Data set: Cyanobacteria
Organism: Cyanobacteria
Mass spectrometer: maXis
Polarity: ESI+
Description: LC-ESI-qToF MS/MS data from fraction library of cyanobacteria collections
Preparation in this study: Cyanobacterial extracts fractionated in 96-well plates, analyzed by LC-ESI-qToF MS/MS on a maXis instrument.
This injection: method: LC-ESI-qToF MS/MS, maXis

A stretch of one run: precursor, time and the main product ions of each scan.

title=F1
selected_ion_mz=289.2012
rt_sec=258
Mass|Int.
117.0662|31
124.8744|25
131.0858|36
135.0794|34
145.0999|24
147.0775|47
153.0753|29
157.0670|28
157.1044|26
165.0894|34
173.0978|26
179.9621|25
198.9635|24
233.1288|25
255.1313|44
268.1360|24
271.1321|24
273.1842|100
//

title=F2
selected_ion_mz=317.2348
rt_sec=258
Mass|Int.
105.0681|36
107.0476|38
129.0715|32
131.0867|34
159.1185|35
161.1403|46
162.9729|100
187.1106|33
234.1477|37
237.1471|36
241.1926|35
247.1256|47
297.1879|46
299.1660|39
311.2344|37
315.1540|34
315.1904|61
315.2288|49
//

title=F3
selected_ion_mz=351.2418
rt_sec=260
Mass|Int.
71.9350|10
105.0699|11
123.1216|13
141.0584|12
153.0554|12
188.0750|10
199.0642|10
243.0229|11
251.1312|13
261.1923|10
272.1811|10
276.1874|10
291.1596|11
293.1730|10
295.1421|10
309.1732|11
349.1959|100
349.2549|11
//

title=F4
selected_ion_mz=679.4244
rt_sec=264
Mass|Int.
163.0703|30
211.0440|38
211.1278|41
283.1014|36
309.1765|35
334.0430|34
338.1468|31
339.1207|31
353.1631|30
366.1400|100
409.2844|32
468.7126|39
499.1484|32
566.2598|30
586.3401|32
608.3258|70
636.4037|39
658.3240|33
//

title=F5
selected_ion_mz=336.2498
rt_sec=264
Mass|Int.
107.8992|32
117.0709|39
124.0816|37
125.0943|46
133.8988|39
135.1173|35
138.0613|32
161.1374|55
181.1006|31
199.1187|45
206.1136|60
225.1618|32
249.1341|32
267.2011|32
291.1934|51
300.2020|34
316.2240|40
334.2029|100
//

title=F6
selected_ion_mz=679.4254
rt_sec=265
Mass|Int.
89.1235|34
209.1521|38
253.0786|35
288.1118|36
289.1631|34
339.1929|39
366.1414|66
367.1584|60
382.1592|36
438.1989|36
465.2693|42
487.1906|35
601.3323|49
604.1802|36
607.2984|44
608.3279|100
608.4210|40
609.3391|75
//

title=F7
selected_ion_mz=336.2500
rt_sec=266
Mass|Int.
95.8602|47
105.0679|48
129.0680|64
194.1186|54
206.1137|79
239.2070|49
244.1500|48
257.0029|47
259.1990|53
279.1938|47
299.1102|59
301.2075|57
303.2304|50
306.8055|56
315.1105|49
319.2254|100
334.1774|74
334.2074|60
//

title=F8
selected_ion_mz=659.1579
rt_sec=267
Mass|Int.
139.0381|11
196.1693|14
222.0193|27
224.1661|15
279.1234|11
327.1750|10
331.1380|11
339.1885|10
349.1934|18
353.1645|15
424.0944|45
425.0947|19
426.0899|18
491.2928|10
579.1335|16
623.1252|51
624.1321|16
657.3868|100
//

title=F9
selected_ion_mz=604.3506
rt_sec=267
Mass|Int.
165.0993|66
167.1279|62
206.0902|59
218.1091|63
295.3166|78
307.1823|59
309.1663|78
311.1883|61
322.0467|78
335.2299|60
339.2000|71
347.1412|82
452.2127|82
454.2828|67
487.2657|74
554.5460|62
589.6312|68
602.3643|100
//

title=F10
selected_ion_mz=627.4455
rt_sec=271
Mass|Int.
205.1257|17
246.1474|13
315.2311|73
316.2324|27
317.2770|38
318.2786|21
331.2588|100
332.2674|26
333.2446|79
334.2424|16
336.2990|15
337.2415|12
339.2657|11
351.2612|41
359.3041|12
591.4927|24
609.5165|21
610.5284|15
//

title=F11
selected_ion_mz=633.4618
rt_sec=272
Mass|Int.
132.1033|4
207.1074|4
269.1722|7
315.2213|6
317.2717|7
318.2822|4
321.2431|9
322.2563|4
331.2627|4
334.2902|4
335.2626|4
337.2349|7
339.2633|100
340.2675|14
341.2749|6
342.2770|5
434.3353|4
631.4807|45
//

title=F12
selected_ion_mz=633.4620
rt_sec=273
Mass|Int.
141.1359|3
151.1039|3
218.2124|3
227.2050|3
269.2258|7
317.3453|4
321.3145|5
335.3165|3
338.7107|3
339.3361|100
340.3381|30
341.3443|7
342.3590|4
377.3854|3
393.3220|3
549.6085|3
613.6360|4
631.6215|41
//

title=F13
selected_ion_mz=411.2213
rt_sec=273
Mass|Int.
125.1129|11
187.1558|11
199.1812|10
229.2254|10
248.2784|10
273.0382|10
312.2716|11
315.2963|56
322.3159|9
330.3495|11
331.3291|27
333.3158|100
334.3189|14
348.4048|9
351.3374|31
353.3368|10
370.3986|10
379.3148|10
//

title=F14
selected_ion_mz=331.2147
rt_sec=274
Mass|Int.
98.0102|39
106.1175|41
130.1444|39
132.0082|38
133.1563|43
139.0675|38
165.1216|66
213.2253|40
223.8246|41
228.2319|40
249.9901|58
269.2757|40
272.1836|44
291.2512|41
294.3092|41
298.3346|45
315.2963|100
322.3141|41
//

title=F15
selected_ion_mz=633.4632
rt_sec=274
Mass|Int.
227.1508|3
290.2671|2
317.3076|3
317.3421|5
318.3506|4
319.2895|3
320.3021|3
321.3159|4
322.3223|3
333.3127|4
337.3078|4
337.3770|3
339.3360|100
340.3391|20
341.3473|9
479.4764|3
630.6671|3
631.6152|29
//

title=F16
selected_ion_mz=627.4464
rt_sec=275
Mass|Int.
299.3253|7
315.2988|82
316.3021|21
317.2980|5
317.3434|30
318.3504|12
319.3544|5
331.3300|52
332.3326|18
333.3158|100
334.3182|34
335.3656|5
339.3341|5
351.3344|66
352.3350|11
591.6251|11
609.6434|22
610.6412|13
//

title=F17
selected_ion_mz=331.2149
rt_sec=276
Mass|Int.
46.9783|40
101.0099|37
103.0968|40
139.1684|47
141.0175|40
151.0768|40
186.0952|44
202.1354|36
211.2276|40
215.2001|38
225.1724|37
235.1812|40
245.8255|37
251.2692|41
281.2176|37
285.2637|43
299.2875|42
315.2975|100
//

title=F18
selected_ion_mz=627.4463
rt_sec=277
Mass|Int.
299.3241|6
315.2979|82
316.3011|18
317.3437|33
318.3462|7
319.2882|4
331.3286|39
332.3320|9
333.3166|100
334.3203|26
335.3567|5
337.3129|4
351.3349|65
352.3413|9
591.6250|17
592.6254|6
609.6429|22
610.6476|16
//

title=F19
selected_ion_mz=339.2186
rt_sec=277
Mass|Int.
106.1195|34
111.1432|39
119.1375|37
140.8899|34
173.1057|43
183.2258|44
201.1720|35
215.8810|42
227.1867|41
257.7365|43
271.8848|40
276.3264|36
283.1774|37
291.3135|52
321.3193|65
321.3777|38
337.2496|37
337.3801|100
//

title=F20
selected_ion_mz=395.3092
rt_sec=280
Mass|Int.
119.0843|4
135.1158|4
197.0989|4
211.1083|5
218.2478|4
249.1412|4
263.1034|4
299.1993|5
300.2031|5
304.2328|4
315.1609|5
317.2075|100
318.2146|20
319.2165|5
350.1328|4
378.2071|4
393.2042|4
393.2586|13
//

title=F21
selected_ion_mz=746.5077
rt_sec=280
Mass|Int.
140.1433|23
239.0509|18
317.1989|21
395.1084|19
407.1953|20
429.2151|21
491.2367|19
502.8635|20
519.3223|19
520.2827|100
521.2856|36
522.2794|32
615.3494|29
633.3588|27
671.3604|18
679.3760|24
737.1705|19
743.4420|20
//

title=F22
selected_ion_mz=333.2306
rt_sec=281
Mass|Int.
95.0865|6
143.1385|5
151.1462|6
175.1464|5
184.1689|6
223.0709|5
245.0821|8
245.1195|7
261.1570|6
277.2200|7
287.1536|5
288.1762|5
311.9891|7
315.1088|6
315.1635|12
320.1640|6
329.1266|6
331.1871|100
//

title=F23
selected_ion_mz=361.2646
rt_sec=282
Mass|Int.
95.0458|20
125.0656|22
133.0691|19
147.1152|21
159.0757|35
163.1214|18
165.0227|19
167.1048|19
192.1023|19
199.1093|33
215.1397|18
239.9989|21
257.1819|19
292.1657|23
330.1853|19
341.1298|21
351.1903|19
359.2174|100
//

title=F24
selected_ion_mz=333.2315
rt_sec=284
Mass|Int.
125.1302|6
137.1280|7
195.1370|6
205.1208|8
235.2298|7
246.1562|46
247.1670|7
252.9716|7
256.0889|6
267.1628|8
278.1465|9
299.1034|7
302.2472|7
303.2270|6
305.1669|9
315.1587|12
331.1876|100
331.2296|13
//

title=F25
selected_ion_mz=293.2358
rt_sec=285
Mass|Int.
109.0621|21
121.0632|59
135.0783|29
141.1627|20
149.0949|29
151.1086|29
151.1514|20
157.0978|35
160.1337|20
161.1065|26
161.9902|32
198.1869|26
235.1707|26
240.0917|23
275.1991|100
277.2171|29
291.1296|20
291.1934|75
//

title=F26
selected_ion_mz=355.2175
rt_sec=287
Mass|Int.
125.0945|30
144.0781|35
149.1106|35
161.1326|35
166.0903|31
187.0233|31
201.1482|52
202.1446|30
219.1331|29
246.2035|37
288.9233|30
289.1804|47
307.1934|30
315.2098|32
321.2545|55
322.1039|39
325.1761|44
353.3006|100
//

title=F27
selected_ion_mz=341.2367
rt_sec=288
Mass|Int.
129.0826|10
133.1031|10
155.1029|16
191.1437|10
212.0716|10
217.1947|10
222.1566|10
247.2410|10
277.1788|26
277.2132|10
284.3485|11
294.1790|10
305.2325|11
321.0976|10
321.1740|11
323.1940|45
339.1910|100
339.2467|12
//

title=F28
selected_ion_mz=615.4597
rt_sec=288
Mass|Int.
151.0019|54
154.0853|59
235.1363|71
250.1749|57
279.1683|59
284.7177|48
290.1759|80
315.1072|54
317.2074|62
318.2096|100
319.2235|94
331.1911|49
333.2105|56
410.2394|55
442.3477|51
470.1400|52
569.2867|80
572.5657|65
//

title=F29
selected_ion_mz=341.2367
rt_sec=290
Mass|Int.
104.0670|13
137.0605|32
163.1622|12
229.0816|14
234.9430|16
236.1126|14
237.0981|13
245.0718|12
249.0562|14
265.2085|20
273.1344|12
277.1853|48
277.2126|19
323.1981|55
331.2169|12
332.7287|14
339.1899|100
339.2592|12
//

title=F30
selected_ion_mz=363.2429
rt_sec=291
Mass|Int.
124.0817|12
135.0435|12
177.0325|14
184.1800|13
185.1370|13
207.1018|12
214.1737|11
229.0764|11
257.0735|15
315.1906|17
338.1853|13
344.2078|12
345.1756|13
347.1256|12
361.1698|12
361.1957|17
361.2352|100
363.2473|77
//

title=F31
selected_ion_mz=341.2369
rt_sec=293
Mass|Int.
138.0941|15
153.0849|16
179.1087|15
199.1176|16
201.1640|25
239.1426|15
239.8785|19
271.1284|16
277.1767|100
278.1827|31
298.1305|14
301.2132|19
303.2254|22
313.1851|15
321.2722|15
323.1943|62
324.2021|36
339.1942|25
//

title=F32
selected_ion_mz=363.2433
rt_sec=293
Mass|Int.
140.1100|32
145.0565|27
163.1086|35
164.9229|28
181.0552|33
201.1612|33
213.0986|31
222.0675|32
280.0300|26
325.1570|28
333.1804|32
337.2073|25
339.2163|30
343.1414|30
346.1372|28
347.1189|27
359.9508|28
361.2329|100
//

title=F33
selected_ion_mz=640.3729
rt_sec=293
Mass|Int.
149.0546|6
205.1155|9
206.1262|7
207.0978|23
251.0920|7
264.1204|7
287.1587|32
315.1878|19
320.2601|8
331.1865|14
333.2031|100
334.2052|15
335.2056|13
349.1654|19
365.1660|7
425.2032|10
568.2617|8
573.3419|7
//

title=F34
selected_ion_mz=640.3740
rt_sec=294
Mass|Int.
207.0979|22
246.1588|5
287.1582|16
288.1607|3
315.1605|6
315.1898|9
317.2114|4
331.1566|9
331.1869|7
332.1563|4
333.2025|100
334.2077|19
349.1640|9
356.1489|4
367.1829|3
427.1902|3
497.2299|3
569.2680|4
//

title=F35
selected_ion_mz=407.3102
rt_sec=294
Mass|Int.
148.9841|39
161.0112|33
187.1048|37
190.1683|35
208.1088|34
232.1056|37
245.0588|42
264.1112|50
266.1614|33
275.1665|42
287.1629|66
293.0912|37
299.0483|35
324.1316|40
331.1592|52
333.2022|100
357.1663|40
405.2384|42
//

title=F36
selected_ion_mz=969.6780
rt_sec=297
Mass|Int.
211.0626|20
251.0934|17
253.1073|16
269.1043|25
291.1247|40
331.1560|100
332.1632|22
349.1683|94
350.1724|57
355.1831|16
367.1794|65
368.1844|23
503.2683|20
543.3010|22
583.3231|17
641.3711|31
642.3695|21
659.3856|22
//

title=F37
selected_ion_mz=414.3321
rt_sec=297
Mass|Int.
133.0672|31
133.0966|31
177.1100|34
183.1237|36
189.1709|35
207.1743|34
247.0836|38
258.1496|31
301.2237|33
315.1917|56
316.1971|68
331.1585|68
334.2074|100
335.2130|62
336.2064|39
349.1640|38
377.1621|47
383.2696|99
//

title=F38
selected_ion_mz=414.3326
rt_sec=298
Mass|Int.
107.9663|24
133.0599|35
161.0770|24
204.0274|25
247.1271|48
258.1017|24
289.2142|42
317.2108|43
331.1624|38
333.2046|74
334.2054|86
335.1803|50
349.1613|29
353.1986|35
365.3771|25
371.1466|27
383.2647|100
384.2690|42
//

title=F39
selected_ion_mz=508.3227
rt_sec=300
Mass|Int.
95.0478|30
105.0762|35
210.1551|32
253.0579|100
253.8203|33
255.0593|62
276.1416|33
278.2066|70
291.1974|31
306.1617|30
320.3098|33
334.1710|29
336.1928|33
395.2965|38
435.3248|29
490.2619|32
492.2668|40
506.2532|72
//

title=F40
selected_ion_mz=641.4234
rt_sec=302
Mass|Int.
144.0901|9
151.0862|8
195.0674|14
241.0884|9
245.0280|8
247.1320|78
248.1349|14
255.0943|8
264.1319|8
315.1907|27
333.2038|100
334.2026|19
343.2152|9
349.1687|13
383.7915|10
526.3097|9
534.8574|9
607.3646|11
//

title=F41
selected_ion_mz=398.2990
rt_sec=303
Mass|Int.
197.1293|28
209.0115|30
225.0369|28
226.1187|28
237.1133|30
279.1321|28
305.1390|30
305.2015|34
307.1617|38
314.1546|31
316.9717|34
317.2108|61
318.2104|87
319.2195|100
321.0765|30
331.1602|30
376.1701|32
395.2740|46
//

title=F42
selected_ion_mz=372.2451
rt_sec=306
Mass|Int.
103.0558|7
121.0398|7
121.0640|6
138.0896|12
161.1302|7
182.1038|6
191.1054|6
204.0105|6
251.1424|8
302.2263|7
331.1682|6
338.0633|7
339.2499|8
344.2570|100
350.1807|6
351.1784|6
359.6945|6
370.2485|11
//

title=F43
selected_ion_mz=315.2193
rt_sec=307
Mass|Int.
95.0828|62
141.0232|78
143.0852|63
151.1196|63
155.0834|68
165.1252|71
170.1098|72
171.1171|75
185.0289|72
215.1429|79
241.7285|72
255.0678|62
283.0888|65
297.2419|68
299.1995|71
300.1891|66
313.1423|93
313.1757|100
//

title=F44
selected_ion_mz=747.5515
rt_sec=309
Mass|Int.
150.0972|3
151.1096|4
189.0889|4
294.1620|4
318.2090|4
344.2616|6
370.2373|7
372.1132|4
372.2148|66
373.2148|17
376.2867|4
391.1741|4
398.2654|100
399.2686|22
400.2731|12
402.3066|5
405.2493|4
745.3944|4
//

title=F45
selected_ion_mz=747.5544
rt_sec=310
Mass|Int.
218.1123|9
221.1377|6
227.1461|7
261.1186|7
312.1721|6
344.2655|11
355.1803|7
357.1506|6
362.2046|6
370.2312|8
372.2134|71
373.2170|16
398.2675|100
399.2709|43
425.2498|6
594.5848|6
684.0211|6
697.2977|6
//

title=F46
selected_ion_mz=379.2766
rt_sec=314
Mass|Int.
121.0668|13
252.1080|12
272.0960|12
273.1538|12
301.1375|12
301.2238|14
308.1317|14
317.1798|12
321.2510|12
331.1514|19
333.1132|12
338.7073|12
344.2567|56
345.2620|100
346.2672|20
361.1790|12
376.2123|15
377.2276|49
//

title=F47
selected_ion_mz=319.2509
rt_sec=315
Mass|Int.
89.9822|5
129.0707|7
131.0858|6
169.0989|6
181.1035|6
183.1186|5
184.1554|5
187.1093|7
229.1225|10
242.2811|15
273.1801|5
281.1941|8
299.1978|5
300.1945|7
301.2141|100
302.2158|22
316.1987|9
317.2052|45
//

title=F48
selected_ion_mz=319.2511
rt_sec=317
Mass|Int.
119.0835|2
169.0950|2
212.1183|2
229.1212|3
242.2836|5
281.1903|2
299.1958|4
301.2136|100
302.2162|18
303.2188|3
317.2072|12
//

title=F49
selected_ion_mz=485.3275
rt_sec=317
Mass|Int.
131.0844|74
139.1227|59
144.1021|59
172.1321|65
174.1429|56
182.0636|56
235.1260|55
277.2239|61
295.1544|90
329.1993|62
377.3133|56
389.2526|75
399.7251|64
401.1665|85
419.1786|65
453.2548|86
482.3225|57
483.3096|100
//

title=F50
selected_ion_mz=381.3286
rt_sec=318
Mass|Int.
225.2160|28
234.0959|29
263.1329|47
263.9041|29
281.1369|43
286.8709|38
295.1533|43
299.1542|39
301.1740|42
313.1685|35
317.1766|52
332.1897|36
335.1918|71
341.1972|37
352.1760|29
353.1966|85
361.1478|29
379.2429|100
//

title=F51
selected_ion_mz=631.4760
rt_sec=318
Mass|Int.
301.2144|16
315.1887|13
317.1764|62
318.1770|27
319.2261|68
320.2261|23
333.2029|67
334.2047|14
335.1885|100
336.1904|16
353.2007|46
354.1980|12
361.2350|24
537.3604|14
595.3170|13
595.4017|45
596.4077|19
613.4113|41
//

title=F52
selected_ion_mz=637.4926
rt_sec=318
Mass|Int.
161.9977|6
214.1517|5
242.1493|5
317.1737|8
323.1886|7
337.1803|5
339.1898|7
341.2044|100
342.2069|18
343.2747|5
364.1766|6
365.2265|11
365.2650|6
383.2227|7
459.2503|6
519.2854|5
575.3408|10
635.2934|7
//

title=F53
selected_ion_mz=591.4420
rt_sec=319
Mass|Int.
263.1322|2
279.1926|4
280.1977|2
281.1436|1
282.1490|2
293.2088|27
294.2103|6
295.1583|5
301.2113|6
313.1669|5
317.1773|2
319.2243|100
320.2268|19
321.2299|4
331.1777|1
335.1879|2
573.3809|6
574.3848|2
//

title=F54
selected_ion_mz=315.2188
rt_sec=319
Mass|Int.
122.1039|51
135.0783|63
149.0936|55
149.1336|52
159.1149|66
173.1361|54
197.1434|75
263.1323|100
265.1857|75
271.2271|60
275.2001|54
278.8064|56
295.2349|52
299.1522|61
301.2101|75
303.2026|57
309.1718|86
313.1652|81
//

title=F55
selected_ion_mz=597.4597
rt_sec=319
Mass|Int.
166.1674|2
253.2089|2
271.1321|2
288.1665|2
301.1738|100
302.1761|12
303.1830|5
304.1909|2
317.1651|2
323.2005|2
325.1970|2
331.2367|2
338.1752|2
339.1890|2
341.2052|28
342.2091|7
495.2129|2
582.4261|2
//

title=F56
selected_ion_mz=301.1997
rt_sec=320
Mass|Int.
122.0467|50
136.1232|42
159.1184|41
164.0963|43
169.1017|40
176.0807|42
181.1063|52
186.1456|36
187.1487|35
197.1321|38
228.1398|44
239.1583|38
246.1568|52
263.1312|100
282.2957|39
287.1742|50
299.1991|52
299.2278|49
//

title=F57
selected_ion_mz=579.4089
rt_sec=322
Mass|Int.
107.0840|13
225.1804|12
263.1279|12
279.1904|55
280.1956|54
281.1941|16
293.2070|22
301.1745|100
302.1762|20
309.1846|53
310.1844|12
319.2232|36
320.2271|58
321.1324|12
321.1837|14
321.2338|18
352.1701|14
562.3124|13
//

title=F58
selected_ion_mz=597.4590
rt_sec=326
Mass|Int.
145.0688|10
168.1432|11
200.2089|12
244.1326|39
245.1387|10
275.2035|13
279.2014|13
280.1926|10
280.2537|12
301.1762|100
302.1785|43
317.2200|10
328.1930|11
341.2045|30
342.1551|10
355.2169|21
468.7570|10
474.7945|11
//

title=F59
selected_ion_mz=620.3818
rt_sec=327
Mass|Int.
190.0892|43
251.1481|53
266.1158|65
279.1937|58
288.1579|84
301.1740|56
339.1511|43
345.2111|69
347.1864|49
348.2809|44
350.1326|44
351.2865|99
355.1636|100
361.2354|88
363.2481|50
382.1525|50
477.2430|43
498.2138|52
//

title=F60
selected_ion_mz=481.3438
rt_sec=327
Mass|Int.
146.0434|41
163.1471|39
184.1342|34
186.0942|39
201.0911|44
221.1024|33
298.0899|45
313.1675|35
322.1652|39
325.2224|37
345.2108|100
352.1909|44
371.2469|35
402.4431|40
406.2922|35
420.1735|35
441.3657|37
479.2737|69
//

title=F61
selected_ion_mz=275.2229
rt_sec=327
Mass|Int.
105.0682|38
107.0888|45
119.0834|87
151.1134|60
155.1069|45
157.0870|39
161.0596|39
169.1211|52
175.1001|40
189.0947|74
189.1626|85
190.1681|47
207.1741|100
208.1760|44
211.0632|50
247.0820|44
263.1310|96
264.1384|51
//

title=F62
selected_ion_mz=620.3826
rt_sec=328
Mass|Int.
216.1363|15
244.1341|25
266.1151|30
273.1187|20
279.1960|17
288.1544|61
293.2120|20
337.1429|14
351.2847|21
353.3017|31
354.3047|18
355.1618|100
356.1645|33
357.1693|25
363.1913|19
441.1917|16
498.2218|19
521.2606|14
//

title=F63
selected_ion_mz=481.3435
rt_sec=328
Mass|Int.
174.0692|46
208.1291|46
214.1485|46
241.0542|44
259.1704|46
301.1628|44
305.9734|44
314.1754|43
325.2145|53
329.1880|56
331.2056|47
336.1888|51
343.1994|100
345.2148|43
354.1158|45
381.1800|46
425.1551|44
479.2541|43
//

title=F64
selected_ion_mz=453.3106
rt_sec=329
Mass|Int.
71.9215|51
191.0310|57
198.0476|100
215.1792|53
233.0950|57
267.1103|55
299.1552|58
306.1788|57
307.1788|52
309.2153|52
313.1638|81
319.2050|52
327.1983|57
373.1685|100
377.1815|70
448.2427|53
450.2883|61
451.2492|79
//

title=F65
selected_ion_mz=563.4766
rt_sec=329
Mass|Int.
147.0645|9
154.9815|10
191.0035|9
200.1273|9
223.1868|9
279.1943|16
293.2064|100
294.2080|23
297.1830|10
301.1713|13
306.1931|10
310.0801|9
342.1421|14
359.6867|10
500.2866|10
517.3685|9
525.2370|11
546.0975|9
//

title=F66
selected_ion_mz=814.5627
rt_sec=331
Mass|Int.
199.1542|42
217.1053|39
227.1759|35
279.1991|36
326.2236|38
346.2928|38
371.2462|36
373.9540|37
398.2709|34
403.1052|37
429.1482|37
476.3254|35
481.2975|42
517.7262|39
542.3099|35
695.8898|36
740.4787|42
812.4760|100
//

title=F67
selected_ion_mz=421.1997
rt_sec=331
Mass|Int.
135.0475|4
243.0651|4
263.1337|5
295.1564|3
299.1225|5
319.0989|5
321.1161|13
322.1136|6
343.2278|5
347.0898|24
348.0938|3
373.1732|4
377.1746|50
378.1781|13
403.1536|100
403.2196|3
404.1568|26
405.1672|3
//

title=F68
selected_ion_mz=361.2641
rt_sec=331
Mass|Int.
108.0897|27
124.1261|27
137.0534|29
177.9975|32
186.0424|27
204.0475|26
279.1926|55
280.1931|39
281.2020|50
282.2122|28
284.1442|37
285.2165|25
286.1433|29
289.0351|27
295.1254|25
333.2042|25
359.1061|27
359.2178|100
//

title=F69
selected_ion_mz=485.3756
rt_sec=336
Mass|Int.
186.0857|2
228.2057|2
230.1151|2
232.0391|2
252.9934|2
254.0642|2
304.1208|2
309.3168|2
317.1734|2
329.2305|2
372.2503|100
373.2531|41
374.2546|5
375.6875|2
385.2844|3
411.0822|2
477.9249|2
483.3116|2
//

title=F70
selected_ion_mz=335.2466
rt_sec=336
Mass|Int.
130.0770|10
133.0976|12
135.0786|22
165.0968|10
181.1222|10
189.1598|11
206.1260|100
207.1317|11
211.0728|10
221.0843|9
247.1612|12
281.1438|15
293.2145|14
316.2283|14
317.8612|11
319.2285|14
327.2366|17
327.7339|10
//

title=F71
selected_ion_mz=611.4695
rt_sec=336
Mass|Int.
196.1192|4
261.0959|4
263.1277|5
279.1951|10
283.1754|5
293.2087|6
295.1595|5
296.1573|5
301.1725|17
313.1712|16
331.1756|5
334.0325|4
339.2494|100
340.2515|20
357.1993|6
363.2389|4
395.6654|4
590.3563|4
//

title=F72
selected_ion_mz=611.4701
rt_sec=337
Mass|Int.
226.9529|5
263.1349|6
263.9591|5
279.1923|11
281.1482|5
295.1570|15
301.1741|18
313.1675|18
314.1641|5
339.2495|100
340.2540|29
341.2517|11
357.2040|9
405.2058|6
482.7179|5
523.3879|5
608.5079|5
609.3715|6
//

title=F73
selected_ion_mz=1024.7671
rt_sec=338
Mass|Int.
251.1897|8
295.1573|9
296.1758|13
371.1610|9
372.2532|12
401.8319|8
483.3345|9
485.3333|100
486.3375|48
487.3399|14
537.1148|8
551.3616|42
552.3751|12
562.3366|17
636.3014|9
640.4122|9
660.6250|11
767.5247|13
//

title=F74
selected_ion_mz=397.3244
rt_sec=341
Mass|Int.
178.1409|7
199.0733|12
211.1306|7
253.1758|16
254.1824|12
255.1877|12
269.1730|13
270.1761|10
283.1862|20
299.1672|22
300.1647|8
317.2086|100
318.2120|23
319.2205|28
323.2165|8
379.2810|19
380.2851|8
395.2636|11
//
